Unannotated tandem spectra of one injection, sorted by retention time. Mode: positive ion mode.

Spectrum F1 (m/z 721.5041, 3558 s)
strong (>30%): 184.0856
medium (5-30%): 580.7228 185.0865 579.6299 703.8258 371.1693 702.8705

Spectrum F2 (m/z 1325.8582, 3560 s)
strong (>30%): 760.7050 1308.4873 1266.5782 1290.0056 788.8796 636.8738 751.8077 1307.8258 1296.5251 790.9017 758.8140 663.3844 818.6261 676.3147 786.6362 725.7071 715.5507 539.2427
medium (5-30%): 811.1455 1210.0770 1222.4656 1264.9886

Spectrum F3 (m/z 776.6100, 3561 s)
strong (>30%): 392.3107 184.0249 385.2747
medium (5-30%): 733.6791 758.6040 591.6149 185.0029
weak (<5%): 635.6868 390.2816

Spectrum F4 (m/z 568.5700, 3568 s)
strong (>30%): 550.5534 284.2943
medium (5-30%): 266.2837 300.3251 302.3048 532.5417 296.3302
weak (<5%): 312.3254

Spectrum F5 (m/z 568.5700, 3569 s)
strong (>30%): 550.6885
medium (5-30%): 550.0462
weak (<5%): 300.3708

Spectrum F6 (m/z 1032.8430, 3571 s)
strong (>30%): 309.2777 281.2463
medium (5-30%): 337.3076 184.0717 133.0854 95.0852
weak (<5%): 197.9637 121.1007

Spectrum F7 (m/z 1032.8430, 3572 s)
strong (>30%): 370.3882
medium (5-30%): 309.2297 1014.9382 1000.9788 956.9735
weak (<5%): 337.3993 1015.7501

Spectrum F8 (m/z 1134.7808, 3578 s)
strong (>30%): 972.8892 971.8960
medium (5-30%): 794.5796 973.9503 1102.9990 598.7573 1075.9606 878.5530 482.2933 757.6035 839.8596 612.7626 1046.2582 635.7606 574.7723 1073.3130 767.4136 492.6625 646.7499 970.9084 626.5822 881.0056

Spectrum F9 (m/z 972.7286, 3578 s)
strong (>30%): 264.2673 184.0721 972.7145
medium (5-30%): 282.2783 252.2676 630.6139 106.8776 645.1213
weak (<5%): 639.3651 552.3096 558.7379 340.0730 705.9368 680.3776 621.3565 202.7620 566.1443

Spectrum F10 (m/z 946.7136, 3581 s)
strong (>30%): 264.2674 184.0727
medium (5-30%): 282.2788 284.3272 258.2321 440.7436 851.6789 516.3781 302.0138 309.2858 181.0022 137.1431 489.1071 622.3385 880.9368 232.8367

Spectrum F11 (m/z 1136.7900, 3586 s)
strong (>30%): 1118.6471 309.2394 1104.8872 1128.0919 1120.1855 1119.4473 569.7275 1101.1050 972.0024 974.7725 522.5607 988.8782 973.9592 651.0095
medium (5-30%): 311.2924 876.7015 769.7728 831.8635 484.3072 1009.0303 604.4423 995.9778

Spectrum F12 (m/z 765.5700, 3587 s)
strong (>30%): 365.3301 183.9766 366.3505 667.4711 185.0079 624.6417
medium (5-30%): 186.0508 747.7416 580.6696 585.6091 584.6621 378.3049 379.3237 746.8467 603.7252 262.2738 388.4158 748.7579 664.6371 641.7309 602.7828 636.6161

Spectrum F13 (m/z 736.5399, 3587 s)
strong (>30%): 184.0727
medium (5-30%): 185.0764 186.0772 294.3145

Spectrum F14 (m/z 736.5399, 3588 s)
strong (>30%): 663.5123 184.0666
medium (5-30%): 612.7571 718.7482 185.0545 719.7515 294.3126 595.6865 551.6089 701.7135 717.8986 186.0308
weak (<5%): 676.7592 678.7076 607.5370

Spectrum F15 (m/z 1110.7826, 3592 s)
strong (>30%): 1092.9227 772.6382 826.6335 854.7712
medium (5-30%): 504.3828 868.6859 624.7657 909.9886 606.6656 1081.8447 1050.7306 783.9067 884.6763 484.4845 640.5452 1027.0784 767.6222 513.5851 696.5021 569.9553 505.4264 738.7009

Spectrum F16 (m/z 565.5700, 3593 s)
strong (>30%): 310.3094 282.2782 299.3046 327.3358
medium (5-30%): 281.2943 309.3254 267.2673

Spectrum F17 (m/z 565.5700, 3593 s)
strong (>30%): 309.3617 281.3384 327.3464
medium (5-30%): 299.3315 547.6452 310.3249 282.2862 338.3780
weak (<5%): 548.6324

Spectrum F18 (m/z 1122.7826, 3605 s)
strong (>30%): 1105.0862 309.3189 339.3792 1052.2975
medium (5-30%): 494.3972 441.1835 936.7952 340.1360 1071.2380 803.9182 403.4616 1063.1404 1055.8274 545.5529 771.8014 521.3625 513.3808 498.5088 283.2628 926.5463 934.9583 811.0060

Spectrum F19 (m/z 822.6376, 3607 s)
strong (>30%): 681.6885 184.0059 763.6882
medium (5-30%): 762.7062 639.6263

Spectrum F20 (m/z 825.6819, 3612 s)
strong (>30%): 184.0111 684.7002 766.6266
medium (5-30%): 807.7755 683.7303 765.6775 184.9042

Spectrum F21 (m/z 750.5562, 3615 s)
strong (>30%): 364.2888 390.3904 732.6332 387.4392 663.5245
medium (5-30%): 609.6268 392.3311 184.0682 361.2772 649.7493 626.7770 707.5958 733.6432 607.7072 359.3506 565.7051 185.0827 365.2566
weak (<5%): 608.7092 692.8241 689.2432 479.4770

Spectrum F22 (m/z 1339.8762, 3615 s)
strong (>30%): 1322.1254 1055.9940 1039.2347 627.9307 1098.1815 557.5030 772.3613
medium (5-30%): 1280.0560 1137.1187 309.3375 460.5401 1273.4735 809.9028 1163.9503 633.2900 811.8016 1118.9244 789.7344 1205.0131 1276.3010 1307.7224 584.3732

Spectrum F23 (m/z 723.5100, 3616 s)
strong (>30%): 664.5704 663.5425 705.6589 667.6061 706.5365
medium (5-30%): 599.6017 704.7544 184.0453 608.5876 665.7058 598.6323 185.0338 625.6326
weak (<5%): 607.6680 611.6903

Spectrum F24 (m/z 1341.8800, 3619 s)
strong (>30%): 1324.1716 1229.9752 1239.0061 1250.4572 633.3842 1271.1156 1050.8669 1266.0371 1282.1436 715.6763 1211.9404 985.9677
medium (5-30%): 1058.2009 669.5775 1310.8706 937.7783 730.6861 717.3901 769.5148 994.8413 1283.1150 837.6011

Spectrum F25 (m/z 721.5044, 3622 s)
strong (>30%): 184.1069
medium (5-30%): 703.7950 580.7371 702.8054 579.9572 704.7644 606.6048
weak (<5%): 663.5959 685.6869 591.4787 185.1100

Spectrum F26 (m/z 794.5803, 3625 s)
strong (>30%): 653.6386
medium (5-30%): 184.0227 735.6479 614.7184 776.6354 632.7855 378.2832 751.6387

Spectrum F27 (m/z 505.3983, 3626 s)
strong (>30%): 487.5462
medium (5-30%): 469.5417 151.0525 488.4361 449.4458 109.0853 193.2265 447.4514 486.7133
weak (<5%): 417.2453 137.1437 179.2182 361.4455

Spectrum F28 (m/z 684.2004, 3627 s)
strong (>30%): 359.0272 355.0689 341.0166 429.0875 221.0836 225.0422 149.0444
medium (5-30%): 285.0086 239.0941 299.0607 400.9833 281.0502 167.0549 418.9938 223.0628 475.0019

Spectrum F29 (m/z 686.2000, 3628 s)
strong (>30%): 361.0249 359.0275 357.0664 355.0690 149.0444 343.0147 221.0837 360.0278 341.0166 431.0855 225.0424 356.0694 342.0172
medium (5-30%): 239.0942 285.0087 429.0876 299.0608 430.0882 223.0791 227.0385 222.0840 402.9812

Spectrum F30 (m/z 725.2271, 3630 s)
strong (>30%): 364.3196 707.6993 706.7155
medium (5-30%): 666.6085 361.3096 627.7289 365.3419 681.7413 665.6157 669.6451 600.7354 682.7250 689.5865 708.5889 608.8622 601.7424 668.6688 362.3031
weak (<5%): 351.4042 667.6649

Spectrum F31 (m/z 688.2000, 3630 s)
strong (>30%): 361.0247 357.0664 343.0140 363.0227 149.0444 362.0247 360.0274 431.0854 359.0312 221.0835 433.0836
medium (5-30%): 223.0792 225.0426 358.0661 342.0168 356.0693 345.0125 344.0147 287.0058 432.0861 239.0942 227.0384

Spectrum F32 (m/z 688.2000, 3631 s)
strong (>30%): 431.1594 433.1309 432.1392
medium (5-30%): 430.1622 357.1225 343.0858 429.1510 283.2908 358.1121 359.1276 345.0721 355.1158 356.1200 670.9202 344.0700 342.0656
weak (<5%): 671.6461 341.0316

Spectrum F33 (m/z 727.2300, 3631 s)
strong (>30%): 683.5536 709.8149 708.6580 684.6456 609.8412
medium (5-30%): 596.8149 364.3187 670.6183 628.7463 667.6476 475.4828 668.6044 669.6653 595.7153 415.3771 629.7173 388.2956 281.3328 414.2868 585.6633 433.3211 387.3689

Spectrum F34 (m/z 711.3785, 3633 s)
strong (>30%): 337.3310 694.2146
medium (5-30%): 340.0023 319.3341 692.7556 580.7941 665.5477 370.4249 342.3657
weak (<5%): 337.9610 612.6807

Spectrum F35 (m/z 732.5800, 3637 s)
strong (>30%): 393.3112 392.3492 394.3129
medium (5-30%): 184.0286 340.3160 714.6683 713.6709 339.3166 591.6555 341.3047

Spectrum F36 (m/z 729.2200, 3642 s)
strong (>30%): 390.3021 597.7538 711.7393
medium (5-30%): 710.7433 391.3151 685.6122 339.3406 392.3225 612.7477 455.3407 712.7142 598.7438 596.7306 671.7380 340.3805 456.4312 686.6257 669.6241 670.6301 565.7039 483.4861 523.6061

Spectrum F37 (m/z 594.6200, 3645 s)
strong (>30%): 576.6895 577.7197
medium (5-30%): 338.4196 366.4196

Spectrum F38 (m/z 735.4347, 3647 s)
strong (>30%): 379.3969 184.0472 361.4263 718.4795
medium (5-30%): 322.0297 717.8180 593.7068 716.7220
weak (<5%): 185.0394

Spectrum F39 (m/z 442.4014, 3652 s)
strong (>30%): 442.4076
medium (5-30%): 356.3878
weak (<5%): 118.0415 338.3770 398.3529

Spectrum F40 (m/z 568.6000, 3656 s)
strong (>30%): 268.3361 267.3243 550.7222
medium (5-30%): 301.3682 549.7164 551.6649 272.3389 522.7969 312.3860 311.3840 310.3550 283.3448
weak (<5%): 532.7056

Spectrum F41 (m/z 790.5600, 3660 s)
strong (>30%): 184.0486 605.6492
medium (5-30%): 185.0611 186.0337 772.7781
weak (<5%): 771.6788

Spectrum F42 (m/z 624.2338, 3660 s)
strong (>30%): 221.0836 225.0421 239.0940 149.0444 295.1021 299.0606
medium (5-30%): 281.0501 369.1205 167.0549 355.0686 313.1127 207.0314
weak (<5%): 147.0650 359.0275

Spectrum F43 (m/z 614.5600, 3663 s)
strong (>30%): 264.2676 250.2520 262.2520 265.2709
medium (5-30%): 248.2360 596.5695 357.0668 268.2621 595.6202 266.2853 469.5176 133.0855 441.4480 280.2621 359.0639 238.2531 358.0670 596.6478 266.2543 282.2789
weak (<5%): 123.1167 353.3970

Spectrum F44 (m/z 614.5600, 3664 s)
strong (>30%): 596.6990 595.7217 597.6065 264.2851
medium (5-30%): 579.6265 265.2967 266.2823 262.2437 341.3548 357.2140 314.2989 441.5100 584.7786 359.1190 483.5752 355.2689 567.6643 415.3831 358.1811 413.4434
weak (<5%): 339.3556

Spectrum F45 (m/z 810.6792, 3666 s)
strong (>30%): 752.6985
medium (5-30%): 793.7811 184.0959 751.7201 628.6848
weak (<5%): 631.6954 670.7192

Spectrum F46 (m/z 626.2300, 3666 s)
strong (>30%): 221.0836 225.0423 149.0444 239.0941 223.0802 227.0387
medium (5-30%): 222.0842 299.0608 295.1021 241.0907 297.0996 301.0580 226.0420 281.0502 240.0948 167.0549 283.0474 151.0410 300.0611 296.1027 371.1187 207.0313

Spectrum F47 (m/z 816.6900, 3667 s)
strong (>30%): 184.0401 798.7258 185.0119
medium (5-30%): 186.0053 631.6923
weak (<5%): 757.6268

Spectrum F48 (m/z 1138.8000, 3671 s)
strong (>30%): 1121.0029 1079.0458 1068.5197 1060.1893 1081.6464
medium (5-30%): 855.1698 1111.2523 1101.0540 504.3910 933.9120 1022.9738 813.1609 514.3789 982.3148 1104.4602 1051.0636 555.5735 1106.9536 715.4984 885.8331 871.0297 436.5060

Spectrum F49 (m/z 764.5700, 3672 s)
strong (>30%): 184.0728
medium (5-30%): 185.0765 186.0773
weak (<5%): 255.2308

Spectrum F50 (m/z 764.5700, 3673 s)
strong (>30%): 184.0464 579.6973 623.6322
medium (5-30%): 184.9964 491.4167 255.2727 467.4819 746.7827 256.2913 378.3363 747.7517 186.0605 387.3680 575.5956 704.6974 745.9272
weak (<5%): 578.6653

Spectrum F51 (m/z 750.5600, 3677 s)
strong (>30%): 626.6823 184.0125
medium (5-30%): 184.9901 364.2623 732.5612 390.2917 387.3860 609.6283 185.9941 392.3691

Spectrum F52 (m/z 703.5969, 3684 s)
strong (>30%): 184.1068 685.7376 364.3275 365.3169
medium (5-30%): 647.6138 686.6655 684.8278 340.3347 643.7587 390.2534 391.3867 339.4146 645.6188 657.6607 667.8007 393.4825
weak (<5%): 671.8131

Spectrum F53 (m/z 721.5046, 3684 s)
strong (>30%): 184.0514
medium (5-30%): 703.7511 702.7656 580.6360 704.7485 579.6747 685.8167 185.0699 663.7684 686.8020 606.7443
weak (<5%): 660.6675

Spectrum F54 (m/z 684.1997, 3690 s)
strong (>30%): 359.0273 355.0688 341.0164 429.0876 221.0836 225.0421
medium (5-30%): 149.0444 285.0087 239.0939 299.0606 281.0504 400.9828 418.9937 403.2022 167.0550 223.0628 475.0014
weak (<5%): 459.2654

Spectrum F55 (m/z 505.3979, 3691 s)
strong (>30%): 487.4877
medium (5-30%): 488.4680 151.0732 469.5266 447.4297 193.2278 449.5000 379.4657 109.1115 235.2872 281.2306 421.5154 473.2068
weak (<5%): 496.9053 445.5292 253.2553 123.1616

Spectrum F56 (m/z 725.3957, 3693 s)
strong (>30%): 351.3223 708.4309
medium (5-30%): 333.3608 340.0290 707.6461

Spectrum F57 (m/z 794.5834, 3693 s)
strong (>30%): 184.0727 264.2681 263.2555 262.2521
medium (5-30%): 265.2709 252.2676 282.2788 266.2738 616.6309 280.2628
weak (<5%): 250.2513 281.2648 389.3037 146.9810

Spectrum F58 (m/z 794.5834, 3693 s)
strong (>30%): 614.7140 653.6321
medium (5-30%): 632.7828 264.2550 613.7229 735.6188 616.6924 406.3210 262.2487 263.2412 776.7212 183.9944 612.8643 265.2244 389.4062 631.7123
weak (<5%): 602.7412 378.3657 615.7719

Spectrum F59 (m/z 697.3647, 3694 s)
strong (>30%): 641.5626 679.6586 323.3822
medium (5-30%): 566.6683 678.7787 680.3882 340.0323 580.7519 640.9061 311.3643 585.5128 599.5851 305.3482 639.8405 550.6776
weak (<5%): 567.3527

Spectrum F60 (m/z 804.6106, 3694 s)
strong (>30%): 420.3329 761.5612 184.0744 786.7288 619.6815 385.4039
medium (5-30%): 185.0275 605.6780 663.7732 311.3439 421.0941 186.0900 787.6987 745.6776 392.3688 746.7231 680.8221
weak (<5%): 681.7567 413.4653 661.7787 762.4380

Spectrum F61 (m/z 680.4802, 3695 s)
strong (>30%): 624.4666 662.6684 663.6622 623.5692
medium (5-30%): 645.6902 661.7327 622.7045 568.4644 619.8138 620.6771 644.5421 648.8198 567.5555 549.6346
weak (<5%): 617.7911 635.9451

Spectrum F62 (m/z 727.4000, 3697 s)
strong (>30%): 709.3374 351.4018 352.3673 710.4114 353.3795 333.3388
medium (5-30%): 340.0288 342.0357 341.0623 335.4071 708.0533 669.8328
weak (<5%): 670.7238

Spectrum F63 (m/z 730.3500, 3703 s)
strong (>30%): 339.2884
medium (5-30%): 184.0727 392.2913 730.3497 294.3146

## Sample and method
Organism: Homo sapiens
Mass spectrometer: LTQ Orbitrap Velos
Preparation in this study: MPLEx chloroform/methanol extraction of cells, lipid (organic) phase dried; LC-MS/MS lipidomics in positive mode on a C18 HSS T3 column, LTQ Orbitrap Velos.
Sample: treatment: mock infection (control); material: primary lung fibroblasts; method: lipidomics LC-MS/MS, HSST3 column, positive mode; time: 0 h
Dataset: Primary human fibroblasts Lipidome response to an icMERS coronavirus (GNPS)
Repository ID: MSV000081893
